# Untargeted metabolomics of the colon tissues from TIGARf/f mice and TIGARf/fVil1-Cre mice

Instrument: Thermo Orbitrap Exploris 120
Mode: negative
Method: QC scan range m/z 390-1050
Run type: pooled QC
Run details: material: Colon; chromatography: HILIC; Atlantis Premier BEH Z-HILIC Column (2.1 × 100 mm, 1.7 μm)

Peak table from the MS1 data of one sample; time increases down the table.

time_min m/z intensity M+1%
5.64 684.9916 1.3e4 -
5.64 405.9737 1.2e4 -
5.64 820.9299 1.1e4 -
5.65 836.9781 5.8e4 -
5.65 627.0186 5.6e4 -
5.65 918.9801 4.1e4 26
5.65 778.9947 3.9e4 -
5.65 413.9611 3.7e4 -
5.65 839.9518 2.4e4 -
5.65 580.9426 1.9e4 -
5.65 680.9578 1.9e4 -
5.65 602.9913 1.5e4 -
5.65 480.9846 1.5e4 -
5.65 702.9358 1.4e4 34
5.65 650.9274 1.3e4 -
5.65 511.9385 1.3e4 -
5.65 674.9716 1.3e4 -
5.65 498.9384 1.1e4 -
5.66 447.9590 1.5e4 -
5.66 668.9527 1.2e4 -
5.68 814.9855 5.6e4 22
5.68 896.9882 4.0e4 22
5.68 830.9602 3.1e4 24
5.68 1003.0358 2.3e4 -
5.68 912.9630 2.2e4 -
5.68 943.0038 1.7e4 -
5.69 690.9972 5.5e4 -
5.69 526.9888 5.4e4 -
5.69 568.9773 4.5e4 -
5.69 760.0022 4.5e4 -
5.69 773.0022 4.2e4 -
5.69 921.0332 4.1e4 -
5.69 486.9737 3.8e4 -
5.69 855.0048 3.7e4 -
5.69 509.0443 3.6e4 -
5.69 611.9665 3.3e4 -
5.69 717.0115 3.3e4 -
5.69 799.0158 3.3e4 -
5.69 635.0092 3.0e4 -
5.69 881.0186 3.0e4 -
